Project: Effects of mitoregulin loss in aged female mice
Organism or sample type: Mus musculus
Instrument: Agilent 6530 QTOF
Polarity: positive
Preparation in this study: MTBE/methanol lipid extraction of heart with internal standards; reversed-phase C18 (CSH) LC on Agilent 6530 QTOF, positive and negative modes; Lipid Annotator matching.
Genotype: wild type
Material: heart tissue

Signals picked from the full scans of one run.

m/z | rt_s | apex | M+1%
781.984 | 147 | 5.8e4 | 92
521.659 | 147 | 4.1e4 | 89
567.366 | 152 | 3.0e4 | 63
400.344 | 152 | 1.4e6 | 26
564.296 | 152 | 2.9e4 | 38
529.400 | 156 | 9.2e4 | 28
522.354 | 157 | 5.0e4 | 28
450.773 | 157 | 3.3e4 | 52
900.536 | 157 | 3.0e4 | 49
574.320 | 164 | 4.8e4 | 38
426.360 | 165 | 2.5e6 | 29
336.326 | 182 | 3.0e4 | 27
439.303 | 185 | 1.0e5 | 23
417.321 | 185 | 4.8e4 | 25
399.311 | 185 | 4.2e4 | -
352.321 | 191 | 6.2e4 | 25
374.303 | 191 | 3.2e4 | 25
524.372 | 195 | 4.6e4 | -
548.301 | 202 | 2.0e5 | 34
531.275 | 202 | 1.6e5 | 36
618.380 | 202 | 1.4e5 | 40
632.394 | 202 | 5.6e4 | 43
546.354 | 209 | 2.2e5 | 26
524.373 | 210 | 1.8e6 | 30
428.375 | 215 | 4.8e5 | 26
592.362 | 216 | 3.1e4 | 71
481.315 | 218 | 2.0e5 | 28
459.332 | 218 | 5.8e4 | 28
441.322 | 218 | 5.5e4 | 28
476.359 | 219 | 1.1e5 | 26
654.334 | 221 | 1.9e5 | 33
724.411 | 221 | 4.9e4 | 41
738.427 | 221 | 4.1e4 | 44
659.288 | 221 | 3.3e4 | 34
454.389 | 223 | 8.5e4 | 29
453.319 | 227 | 1.2e5 | 25
354.337 | 229 | 6.3e4 | 24
376.319 | 231 | 4.9e4 | 25
440.412 | 234 | 1.1e6 | 31
228.196 | 242 | 6.1e5 | 13
408.309 | 242 | 3.4e5 | 23
473.432 | 242 | 2.8e5 | 28
771.646 | 242 | 2.0e5 | 46
487.447 | 242 | 1.6e5 | 29
226.180 | 242 | 1.2e5 | -
793.627 | 242 | 1.1e5 | 46
244.190 | 242 | 5.3e4 | 16
431.384 | 242 | 5.2e4 | 26
424.282 | 242 | 4.3e4 | 25
270.242 | 242 | 3.4e4 | 18
227.204 | 242 | 3.2e4 | -
211.169 | 242 | 2.8e4 | 18
682.366 | 245 | 3.4e5 | 37
752.443 | 245 | 6.9e4 | 44
766.458 | 245 | 5.9e4 | 46
484.437 | 246 | 4.9e4 | -
228.196 | 250 | 5.0e5 | 13
473.432 | 250 | 2.8e5 | 29
771.648 | 250 | 2.8e5 | 46
244.191 | 250 | 2.0e5 | 14
487.448 | 250 | 1.6e5 | 30
226.180 | 250 | 1.3e5 | -
793.629 | 250 | 1.2e5 | 45
431.384 | 250 | 5.0e4 | 28
250.178 | 250 | 2.7e4 | 16
512.396 | 254 | 2.8e4 | 31
421.293 | 257 | 2.9e4 | 26
332.293 | 266 | 3.3e4 | 21
357.337 | 267 | 1.5e5 | 22
279.305 | 267 | 1.1e5 | 21
339.326 | 267 | 4.9e4 | 24
297.315 | 267 | 4.6e4 | 22
310.311 | 268 | 3.8e5 | 21
619.615 | 268 | 1.6e5 | 42
379.319 | 268 | 9.1e4 | 22
336.326 | 276 | 1.4e5 | 22
716.402 | 281 | 2.0e5 | 51
786.480 | 281 | 8.1e4 | 57
800.494 | 281 | 2.8e4 | 59
357.300 | 282 | 3.7e4 | 22
379.282 | 282 | 3.6e4 | 23
391.285 | 283 | 5.9e4 | 25
413.267 | 283 | 4.2e4 | 25
468.443 | 285 | 7.9e5 | 32
371.316 | 287 | 9.6e4 | 23
393.298 | 287 | 6.3e4 | 23
723.589 | 292 | 8.3e4 | 43
362.299 | 292 | 6.0e4 | 47
638.338 | 295 | 6.1e4 | 35
756.505 | 295 | 3.7e4 | 50
722.432 | 295 | 7.8e4 | 42
708.416 | 295 | 6.8e4 | 41
643.293 | 295 | 3.8e4 | 34
584.453 | 299 | 8.5e4 | 34
512.468 | 299 | 3.7e4 | 35
407.350 | 300 | 2.7e4 | 28
350.343 | 302 | 2.2e5 | 23
723.589 | 304 | 1.2e5 | 43
362.299 | 304 | 5.7e4 | 46
540.428 | 305 | 1.4e6 | 36
312.326 | 307 | 3.2e4 | 26
649.661 | 308 | 4.3e4 | 45
675.680 | 310 | 4.4e6 | 50
338.343 | 310 | 4.2e6 | 24
360.324 | 311 | 9.7e4 | 25
697.660 | 311 | 8.0e4 | 46
344.351 | 311 | 4.8e4 | 24
681.686 | 311 | 4.7e4 | 45
503.889 | 331 | 4.9e4 | 66
103.131 | 338 | 1.2e5 | -
117.146 | 339 | 2.7e4 | -
751.620 | 343 | 5.3e4 | 45
376.314 | 343 | 3.9e4 | 46
828.555 | 344 | 5.7e4 | 52
503.889 | 344 | 5.3e4 | 63
823.606 | 347 | 1.1e5 | 49
412.308 | 347 | 4.3e4 | 52
670.470 | 348 | 1.9e5 | 40
740.548 | 348 | 8.9e4 | 49
754.562 | 348 | 3.4e4 | 49
102.128 | 349 | 1.5e6 | -
554.442 | 349 | 5.3e4 | 33
116.143 | 351 | 3.3e5 | -
878.571 | 353 | 1.9e5 | 54
696.485 | 354 | 1.3e5 | 46
766.563 | 354 | 7.3e4 | 51
612.484 | 354 | 5.2e4 | 37
780.574 | 354 | 2.7e4 | 52
778.540 | 357 | 1.3e5 | 47
130.159 | 359 | 3.8e4 | -
340.357 | 359 | 2.8e4 | 25
751.620 | 360 | 7.2e4 | 50
366.374 | 360 | 6.8e4 | 25
376.315 | 360 | 3.8e4 | 47
701.560 | 361 | 3.6e4 | 42
568.460 | 362 | 9.4e5 | 37
854.572 | 364 | 2.5e5 | 52
876.552 | 364 | 3.3e4 | 55
804.557 | 366 | 6.9e5 | 50
826.538 | 366 | 8.8e4 | 49
880.586 | 368 | 4.1e4 | 55
864.591 | 368 | 2.9e4 | 54
830.572 | 373 | 9.8e6 | 55
830.796 | 373 | 6.2e5 | 52
1660.133 | 373 | 3.4e5 | 110
832.936 | 373 | 3.5e4 | -
762.510 | 375 | 8.1e4 | 47
852.553 | 376 | 2.0e5 | 51
730.538 | 376 | 4.8e4 | 41
689.559 | 377 | 6.4e4 | 43
858.484 | 380 | 1.5e5 | 64
942.576 | 380 | 3.3e4 | 69
928.561 | 381 | 8.1e4 | 69
792.557 | 381 | 4.2e5 | 49
814.537 | 381 | 4.1e4 | 50
553.896 | 381 | 3.3e4 | 67
764.553 | 384 | 4.2e4 | 48
806.572 | 385 | 1.4e6 | 54
788.526 | 385 | 8.2e5 | 52
780.555 | 385 | 3.5e5 | 47
790.558 | 385 | 1.6e5 | -
791.572 | 385 | 5.4e4 | -
810.511 | 385 | 4.6e4 | 47
756.556 | 386 | 3.2e5 | 44
856.586 | 386 | 2.6e5 | 53
828.552 | 387 | 5.3e4 | 49
719.570 | 387 | 2.8e4 | 42
832.586 | 388 | 2.9e5 | 47
818.572 | 390 | 2.7e5 | 50
782.573 | 393 | 1.0e6 | 51
814.574 | 393 | 1.3e5 | 50
804.553 | 394 | 1.0e5 | 48
698.501 | 396 | 1.4e5 | 45
768.571 | 396 | 1.0e5 | 49
764.531 | 398 | 2.8e4 | 46
816.588 | 400 | 7.0e4 | 48
725.558 | 400 | 7.0e4 | 43
794.570 | 400 | 4.4e4 | 48
744.555 | 400 | 4.4e4 | 45
776.545 | 400 | 4.1e4 | 58
828.552 | 401 | 1.1e5 | 49
703.577 | 402 | 1.8e6 | 44
1509.138 | 403 | 1.1e5 | 96
808.801 | 405 | 2.2e5 | -
808.940 | 405 | 9.2e4 | -
806.573 | 405 | 2.3e7 | 58
1612.136 | 405 | 2.1e6 | 105
806.787 | 405 | 1.6e6 | -
772.530 | 408 | 1.5e5 | 46
1578.090 | 408 | 2.7e4 | 102
706.541 | 409 | 7.5e4 | 38
1638.149 | 410 | 4.6e5 | 106
738.648 | 411 | 1.2e5 | 42
832.588 | 412 | 5.3e6 | 54
833.811 | 412 | 1.7e5 | -
1664.162 | 412 | 9.9e4 | 109
828.553 | 412 | 1.8e5 | 48
854.569 | 412 | 1.2e5 | 52
770.569 | 412 | 2.8e4 | 47
729.592 | 413 | 1.4e5 | 44
102.128 | 414 | 7.8e5 | 8
836.551 | 414 | 2.6e5 | 49
116.143 | 414 | 1.8e5 | 8
118.122 | 414 | 3.3e4 | 8
792.574 | 415 | 2.9e4 | 48
732.556 | 415 | 4.3e5 | 42
604.370 | 415 | 9.1e4 | 50
587.343 | 415 | 5.5e4 | 48
804.557 | 415 | 4.9e4 | -
369.351 | 415 | 4.9e4 | 27
427.251 | 415 | 4.8e4 | 37
1588.133 | 416 | 8.1e4 | 101
1570.086 | 416 | 4.5e4 | 95
904.593 | 417 | 2.3e5 | 50
887.565 | 417 | 3.9e4 | 52
858.602 | 417 | 1.4e5 | 55
782.573 | 418 | 1.1e7 | 51
782.787 | 418 | 6.9e5 | 48
1546.089 | 418 | 3.4e5 | 97
1528.042 | 418 | 3.4e5 | 97
1564.136 | 418 | 3.3e5 | 100
786.570 | 418 | 5.0e4 | -
764.526 | 419 | 4.8e6 | 49
784.929 | 419 | 3.5e4 | -
766.745 | 419 | 2.9e4 | -
1590.149 | 421 | 1.6e5 | 94
1572.110 | 422 | 1.5e5 | 99
1616.162 | 422 | 4.6e4 | 87
808.588 | 422 | 4.5e6 | 52
705.592 | 422 | 1.9e5 | 40
1554.061 | 422 | 1.3e5 | 101
810.812 | 422 | 3.2e4 | -
1598.136 | 424 | 1.2e5 | 99
1580.101 | 425 | 2.8e5 | 102
790.568 | 425 | 6.9e6 | 52
766.558 | 425 | 4.9e5 | 41
1540.110 | 425 | 7.0e4 | 69
1567.151 | 425 | 6.2e4 | 48
1539.078 | 425 | 4.4e4 | -
749.534 | 426 | 8.7e4 | 43
577.520 | 426 | 7.1e4 | 38
1548.128 | 427 | 3.3e5 | 99
758.572 | 427 | 7.8e6 | 48
758.786 | 427 | 4.7e5 | 46
1516.134 | 427 | 1.6e5 | 92
812.550 | 428 | 4.8e4 | 49
780.555 | 429 | 3.6e4 | 49
717.590 | 430 | 6.3e4 | 43
1575.145 | 430 | 5.8e4 | -
1542.142 | 430 | 5.0e4 | 91
586.438 | 430 | 4.8e4 | 37
1578.153 | 430 | 3.1e4 | 89
687.559 | 430 | 3.0e4 | 47
673.543 | 430 | 2.9e4 | 43
820.588 | 431 | 1.4e6 | 55
816.591 | 432 | 1.1e6 | 56
784.587 | 432 | 3.3e6 | 49
740.524 | 432 | 3.4e5 | 43
1576.157 | 434 | 4.8e4 | 83
720.555 | 435 | 1.0e5 | 40
846.601 | 435 | 4.9e4 | 53
792.592 | 435 | 3.5e6 | 51
814.572 | 435 | 5.3e4 | 50
1584.160 | 435 | 2.9e4 | 90
808.588 | 440 | 2.0e6 | 51
753.616 | 440 | 1.6e6 | 47
818.608 | 440 | 7.8e5 | 55
752.606 | 440 | 1.0e5 | -
716.526 | 440 | 1.1e5 | 41
1514.073 | 440 | 4.2e4 | 93
1556.101 | 441 | 4.3e4 | 91
1501.129 | 441 | 3.3e4 | 89
1532.100 | 441 | 2.8e4 | 97
748.531 | 442 | 3.8e6 | 49
746.571 | 442 | 1.0e5 | 46
1496.049 | 442 | 2.6e5 | 97
770.514 | 442 | 3.8e4 | 48
1540.102 | 442 | 3.1e4 | 95
778.541 | 444 | 2.8e5 | 46
796.588 | 445 | 5.3e5 | 49
1522.067 | 445 | 8.1e4 | 96
811.604 | 446 | 1.5e5 | 26
774.547 | 447 | 2.1e6 | 50
822.603 | 447 | 1.1e5 | 48
1548.082 | 447 | 8.5e4 | 100
718.574 | 447 | 3.0e4 | 46
768.593 | 449 | 4.8e5 | 47
102.128 | 450 | 1.1e6 | 8
742.575 | 450 | 3.4e5 | 45
116.143 | 450 | 2.5e5 | 8
118.122 | 450 | 4.3e4 | 7
794.609 | 451 | 7.3e5 | 49
772.588 | 451 | 2.3e5 | 46
804.590 | 451 | 1.2e5 | 49
130.159 | 451 | 2.9e4 | -
1194.820 | 452 | 7.0e4 | 80
856.584 | 452 | 9.4e4 | 53
1608.142 | 452 | 4.0e4 | 99
834.605 | 456 | 2.2e7 | 59
1668.198 | 456 | 1.7e6 | 109
836.835 | 456 | 2.3e5 | -
836.978 | 456 | 9.8e4 | -
1558.120 | 457 | 3.0e4 | 102
724.529 | 458 | 1.5e5 | 44
731.609 | 459 | 4.2e5 | 43
744.591 | 459 | 9.4e4 | 44
1584.134 | 459 | 3.7e4 | 96
1568.164 | 460 | 2.9e5 | 99
860.618 | 460 | 1.4e5 | 54
750.545 | 461 | 2.8e5 | 44
734.572 | 462 | 3.7e6 | 45
792.568 | 462 | 1.2e5 | 48
1468.129 | 462 | 3.3e4 | 87
770.605 | 462 | 4.6e4 | 48
1594.180 | 464 | 2.1e5 | 101
1494.147 | 464 | 8.3e4 | 92
776.560 | 464 | 9.6e4 | 48
102.128 | 465 | 4.6e5 | 7
116.143 | 465 | 1.1e5 | 9
822.602 | 465 | 2.8e4 | 47
760.588 | 466 | 1.0e7 | 48
760.804 | 466 | 5.9e5 | 47
757.624 | 466 | 3.4e5 | 47
1520.166 | 466 | 3.1e5 | 95
782.569 | 466 | 8.4e4 | -
762.935 | 466 | 2.9e4 | -
700.528 | 467 | 4.5e4 | 42
752.555 | 467 | 3.5e4 | -
1570.179 | 468 | 2.0e5 | 99
1552.133 | 468 | 1.4e5 | 99
1644.192 | 468 | 2.7e4 | 105
812.965 | 470 | 3.1e4 | -
810.604 | 471 | 9.3e6 | 53
1602.150 | 471 | 3.7e5 | 106
811.824 | 471 | 2.9e5 | -
1620.196 | 471 | 2.3e5 | 103
814.602 | 471 | 4.8e4 | -
792.557 | 471 | 7.7e6 | 51
1584.104 | 471 | 7.6e5 | 103
792.773 | 471 | 4.5e5 | 52
1646.207 | 473 | 6.5e4 | 102
1628.162 | 474 | 6.6e4 | 96
836.619 | 474 | 2.2e6 | 53
1000.564 | 474 | 2.8e4 | 78
1578.149 | 477 | 7.1e4 | 99
1597.197 | 477 | 7.1e4 | 54
750.546 | 477 | 5.0e4 | 45
818.608 | 478 | 6.2e5 | 52
786.605 | 479 | 7.3e6 | 50
786.818 | 479 | 4.5e5 | -
1572.197 | 479 | 1.5e5 | 98
788.826 | 479 | 5.3e4 | -
790.606 | 479 | 3.7e4 | -
808.586 | 480 | 1.1e5 | 47
718.541 | 481 | 6.3e4 | 42
848.621 | 484 | 9.5e5 | 57
1554.149 | 484 | 5.3e4 | 101
768.557 | 485 | 3.4e6 | 49
1536.104 | 485 | 2.4e5 | 96
745.621 | 486 | 2.5e5 | 45
1562.115 | 486 | 3.6e4 | 84
794.574 | 486 | 3.0e5 | 46
718.575 | 486 | 1.4e5 | 42
790.557 | 486 | 5.6e4 | 46
820.624 | 487 | 4.5e5 | 51
796.613 | 487 | 9.9e4 | 41
748.588 | 487 | 9.8e4 | 42
1023.637 | 487 | 4.3e4 | 67
862.635 | 489 | 1.9e5 | 53
130.158 | 489 | 2.8e4 | 11
102.128 | 489 | 9.8e5 | 8
116.143 | 489 | 2.4e5 | 8
118.122 | 489 | 3.8e4 | 8
638.657 | 490 | 4.2e4 | 41
858.600 | 490 | 4.2e4 | 52
624.642 | 490 | 3.9e4 | 42
836.621 | 491 | 1.9e6 | 53
774.603 | 491 | 1.6e5 | 46
537.537 | 491 | 8.6e4 | 35
812.620 | 491 | 7.5e5 | 52
744.582 | 491 | 4.4e5 | -
720.593 | 492 | 2.0e5 | 42
1199.985 | 492 | 5.1e4 | 84
771.636 | 493 | 6.9e4 | -
680.483 | 494 | 4.0e6 | 47
1342.932 | 494 | 3.5e6 | 95
663.457 | 494 | 2.9e6 | 47
1413.007 | 494 | 6.7e4 | 105
764.578 | 495 | 3.7e6 | 54
750.562 | 495 | 3.7e6 | 53
776.563 | 495 | 1.8e6 | 50
778.581 | 495 | 4.3e5 | 34
736.545 | 495 | 1.8e5 | 47
1325.903 | 495 | 1.3e5 | 94
1439.009 | 495 | 1.1e5 | 99
1552.114 | 495 | 7.1e4 | 102
1347.903 | 495 | 4.9e4 | -
634.541 | 496 | 3.3e4 | 42
806.571 | 497 | 1.3e5 | 48
802.578 | 497 | 4.0e4 | 54
